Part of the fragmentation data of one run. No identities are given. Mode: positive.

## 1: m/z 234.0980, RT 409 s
81.0674:22 115.0577:79 129.0718:27 133.1050:37 142.0625:89 142.0706:79 144.0530:39 149.1271:26 161.1102:60 171.1139:26 176.1575:100 211.1163:57 219.1097:34 220.1270:32

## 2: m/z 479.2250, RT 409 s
141.0600:67 149.0243:50 149.0318:53 203.0962:63 207.0651:89 243.1528:67 249.1143:58 322.2562:77 346.9791:92 391.2448:77 397.2894:48 421.1423:52 462.2206:78 479.2209:100

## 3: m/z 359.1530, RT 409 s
79.0610:40 81.0038:47 91.0509:39 137.1055:53 152.1175:49 175.1507:61 206.0916:38 217.1003:42 218.0715:39 223.2287:55 245.1837:100 248.2495:39 291.1872:62 345.2383:56

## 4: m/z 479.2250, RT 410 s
107.0827:22 154.1301:31 170.1135:22 207.0639:100 228.2298:26 256.1556:42 277.0674:21 284.1276:45 292.1512:25 347.2604:21 348.2712:47 351.2227:40 365.2632:35 451.2375:37

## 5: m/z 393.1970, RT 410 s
96.0806:35 114.0939:69 156.1040:36 201.1993:53 213.0487:31 251.1679:30 279.0946:47 305.1553:28 305.2124:45 318.1520:39 337.0383:45 351.2028:34 353.1824:41 369.8316:100

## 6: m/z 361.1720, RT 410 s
157.0821:31 211.1503:32 219.0992:95 223.0936:43 259.1806:91 261.2013:34 279.1296:75 280.1963:35 301.1556:46 303.1498:50 321.1716:68 343.1806:36 344.2363:45 361.1771:100

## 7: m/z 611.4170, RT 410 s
247.1379:30 347.1934:36 358.2627:34 372.3528:42 377.1326:34 448.4168:32 458.1746:100 515.2736:40 523.7672:32 530.2446:44 556.3446:49 572.1519:40 576.3669:32 596.3829:80

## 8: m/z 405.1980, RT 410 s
189.1286:64 219.0964:70 222.1223:57 233.1682:62 253.1659:57 256.1375:59 269.0774:55 277.1452:79 306.1400:55 307.1427:83 331.1697:100 345.1733:72 383.7223:91 387.2321:89

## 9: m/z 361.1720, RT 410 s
97.0714:68 123.0782:45 167.0464:49 240.0339:45 261.1983:46 261.2073:40 262.1996:100 279.2101:48 283.0617:45 299.1911:43 303.1471:51 303.1658:54 321.1611:53 326.1886:55

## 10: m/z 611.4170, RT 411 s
114.0960:35 201.1490:38 341.2361:53 370.3427:74 373.0865:36 380.2540:80 392.2827:41 395.1586:41 418.8354:36 431.3345:35 489.9716:93 577.3375:52 597.3262:43 605.3170:100

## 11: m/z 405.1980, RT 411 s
109.1018:43 120.0885:87 190.1413:40 198.9254:64 210.1510:39 223.0514:40 267.1265:49 288.1000:42 290.8614:49 317.2138:100 318.2180:70 337.0416:57 343.2466:40 388.3119:79

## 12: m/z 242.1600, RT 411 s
94.0264:19 170.0979:14 171.1151:12 180.0807:13 182.0999:31 184.1149:21 185.1152:50 185.1241:100 186.1277:25 199.1417:30 208.1129:20 213.1525:13 224.1476:21 225.1523:19

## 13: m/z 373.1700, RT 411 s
157.0605:54 159.0832:51 187.0246:68 204.9919:54 207.0788:80 215.1140:43 219.1422:44 275.1320:59 292.2227:100 304.2496:79 329.2110:44 330.2311:52 356.0592:43 373.1663:95

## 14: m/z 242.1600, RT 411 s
157.0919:6 165.0697:5 170.0908:15 170.1005:11 185.1205:100 186.1241:25 195.1174:7 198.1345:13 199.0420:6 208.1236:6 209.1222:9 213.1523:11 224.1396:32 224.1499:51

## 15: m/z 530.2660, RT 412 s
99.0531:100 114.0987:49 143.1055:84 143.1172:62 145.1033:66 210.1101:51 219.0936:54 315.2133:49 427.0533:56 450.4277:94 475.1667:79 497.8177:71 501.7696:56 521.7838:69

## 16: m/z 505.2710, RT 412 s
114.0953:14 131.1130:13 149.0198:28 149.0275:25 205.1641:14 207.0661:100 265.1002:25 265.1116:76 265.1232:26 364.1870:16 441.3303:19 459.3458:27 460.3470:20 488.1144:17

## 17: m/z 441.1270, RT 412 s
115.0779:15 121.1065:24 122.1048:18 149.0226:54 149.0329:46 165.1004:18 175.1527:24 241.1845:16 279.2386:17 315.0577:17 325.1234:16 337.0233:100 378.1980:28 383.1599:18

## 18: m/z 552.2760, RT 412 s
112.0489:78 173.1738:27 205.0867:37 310.0691:30 354.0008:40 358.2714:26 395.2352:25 412.0473:36 470.0791:68 470.1002:57 471.0942:100 487.9943:38 534.2428:28 543.2963:38

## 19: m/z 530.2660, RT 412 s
100.1192:25 163.0784:27 164.0796:15 197.0867:18 252.2052:32 257.1099:11 297.0280:12 324.7724:13 396.2389:11 441.2414:18 441.7611:18 444.1597:13 501.2694:12 530.2700:100

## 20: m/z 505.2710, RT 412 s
139.1175:43 149.0229:99 205.1641:100 207.0648:79 265.1065:99 265.1209:32 381.1533:26 409.0890:29 415.8411:22 443.7581:29 450.5460:28 451.2757:29 459.3448:55 460.2502:55

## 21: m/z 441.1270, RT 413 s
125.1071:25 149.0251:100 153.0982:30 168.1445:23 195.1698:24 207.0656:46 326.1887:43 337.0175:32 338.0192:31 369.2016:27 370.2355:25 381.2071:26 395.0609:23 401.1891:25

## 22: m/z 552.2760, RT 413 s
184.0986:34 321.2302:28 353.9977:35 393.2458:40 413.0323:45 420.2266:37 469.0871:100 470.0735:58 470.0968:67 471.0811:29 491.2976:33 523.2674:38 534.3093:40 535.2867:79

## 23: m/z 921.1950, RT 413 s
221.1530:2 384.7202:2 453.1039:2 470.7408:2 491.0670:10 491.0859:6 491.2255:10 492.0777:4 581.2536:1 841.3904:2 863.1178:2 872.7103:2 903.2170:2 921.1879:100

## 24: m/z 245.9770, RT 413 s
79.0535:11 91.0591:9 115.0513:32 115.0589:28 123.0291:12 124.0887:100 166.0918:15 176.0413:9 189.0622:20 191.1109:16 219.0834:10 226.1035:11 229.1189:10 231.1178:11

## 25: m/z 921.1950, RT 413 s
416.2427:1 433.0389:2 448.0468:2 491.0713:15 491.2234:8 492.0494:2 492.0731:2 492.0954:1 492.2214:2 709.9305:4 823.8776:2 904.6802:2 909.7639:8 921.1887:100

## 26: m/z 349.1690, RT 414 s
119.0413:76 147.1328:58 149.0214:100 152.0350:58 251.1356:62 261.1735:86 261.1917:83 267.0943:59 267.1251:70 271.1759:66 279.1283:78 287.2040:66 288.2000:66 331.1879:78

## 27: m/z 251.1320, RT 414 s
109.1003:30 112.0274:38 119.0508:26 123.0472:24 124.1152:35 139.1137:33 145.1005:29 149.1431:41 170.1060:31 209.1225:35 222.1242:43 222.1383:40 236.1426:100 237.1606:32

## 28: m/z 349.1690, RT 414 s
119.0450:44 119.0513:23 139.0466:16 155.0924:21 204.9866:53 250.0776:16 260.1806:21 261.1862:100 267.1260:40 277.2837:17 287.1129:23 294.6913:18 303.2052:19 332.1896:41

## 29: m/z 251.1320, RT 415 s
67.0544:43 91.0520:31 95.0861:24 100.0722:24 106.0739:24 121.1048:33 167.1512:26 183.1223:31 184.1118:28 190.0780:34 208.1134:53 210.1260:26 237.1390:30 237.1523:100

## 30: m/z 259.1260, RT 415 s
81.0695:41 97.0549:38 98.1016:34 122.0423:34 132.9796:62 134.0715:38 144.0839:42 160.1165:35 162.0897:48 188.1325:34 203.0844:71 218.1567:100 243.1072:34 244.2203:66

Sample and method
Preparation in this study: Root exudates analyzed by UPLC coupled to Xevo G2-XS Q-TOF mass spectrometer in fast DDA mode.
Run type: pooled QC
Data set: CoverCrop RootExudates LCMS/MS DDA
Keywords: cover crops
Accession: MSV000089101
